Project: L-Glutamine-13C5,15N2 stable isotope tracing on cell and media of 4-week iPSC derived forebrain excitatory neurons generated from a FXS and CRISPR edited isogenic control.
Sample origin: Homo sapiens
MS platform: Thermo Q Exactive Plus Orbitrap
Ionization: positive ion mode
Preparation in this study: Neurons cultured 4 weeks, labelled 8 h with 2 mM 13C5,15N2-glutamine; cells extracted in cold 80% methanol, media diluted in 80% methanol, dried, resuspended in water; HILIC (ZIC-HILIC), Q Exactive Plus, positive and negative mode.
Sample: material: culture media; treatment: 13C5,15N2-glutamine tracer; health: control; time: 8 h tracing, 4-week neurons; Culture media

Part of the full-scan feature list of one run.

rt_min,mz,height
9.17,170.012,6.4e4
9.17,348.991,5.1e4
9.17,174.113,5.1e4
9.17,127.051,5.1e4
9.17,215.114,4.5e4
9.17,301.147,4.2e4
9.17,71.069,3.8e4
9.19,277.139,4.0e5
9.19,185.990,3.6e5
9.19,231.098,2.5e5
9.19,327.009,2.2e5
9.19,220.004,2.2e5
9.19,349.054,1.5e5
9.19,364.994,1.0e5
9.19,325.092,8.4e4
9.19,302.999,7.7e4
9.19,201.964,7.5e4
9.19,305.949,6.6e4
9.19,84.064,5.4e4
9.19,326.280,4.0e4
9.19,299.121,3.8e4
9.21,205.035,2.2e5
9.21,343.012,2.2e5
9.21,120.966,1.5e5
9.21,446.047,9.0e4
9.21,241.031,8.3e4
9.21,466.021,6.8e4
9.21,353.114,6.4e4
9.21,402.992,6.3e4
9.21,468.028,5.8e4
9.21,235.181,5.6e4
9.21,134.071,4.7e4
9.21,483.183,4.0e4
9.21,168.113,3.5e4
9.24,305.027,4.6e5
9.24,424.064,1.9e5
9.24,321.952,1.3e5
9.24,444.960,1.2e5
9.24,283.967,1.2e5
9.24,161.993,6.5e4
9.24,179.982,6.2e4
9.24,165.102,5.2e4
9.24,423.900,5.0e4
9.24,544.010,4.3e4
9.24,479.908,4.2e4
9.24,179.118,4.0e4
9.24,215.158,3.8e4
9.24,490.074,3.4e4
9.26,79.022,6.2e5
9.26,137.046,1.1e5
9.26,474.123,6.6e4
9.26,500.968,5.6e4
9.26,168.069,4.5e4
9.26,365.207,3.9e4
9.26,226.180,3.9e4
9.26,164.107,3.6e4
9.26,461.885,3.2e4
9.29,299.970,2.5e5
9.29,469.106,2.3e5
9.29,422.978,1.9e5
9.29,401.918,1.7e5
9.29,567.969,6.0e4
9.29,402.056,6.0e4
9.29,152.107,5.0e4
9.29,709.514,4.1e4
9.29,183.113,3.6e4
9.29,145.986,3.5e4
9.29,135.081,2.9e4
9.31,545.987,8.7e4
9.31,94.046,5.7e4
9.31,136.112,4.7e4
9.31,241.184,4.1e4
9.31,182.081,4.0e4
9.31,173.165,3.9e4
9.33,400.976,6.9e4
9.36,379.936,3.4e5
9.36,502.945,2.3e5
9.36,457.926,6.6e4
9.36,74.099,6.6e4
9.36,519.869,6.4e4
9.36,133.076,3.8e4
9.36,279.102,3.3e4
9.38,481.885,2.1e5
9.38,268.103,1.6e5
9.38,524.927,9.4e4
9.38,599.835,5.7e4
9.38,123.092,4.7e4
9.38,234.149,3.4e4
9.38,398.232,3.4e4
9.41,459.903,4.4e5
9.41,306.095,1.0e5
9.41,439.903,6.7e4
9.41,75.094,4.7e4
9.41,353.920,4.7e4
9.41,383.217,4.7e4
9.41,205.004,4.1e4
9.41,216.123,3.7e4
9.41,192.138,3.3e4
9.41,135.117,3.0e4
9.43,416.860,6.3e5
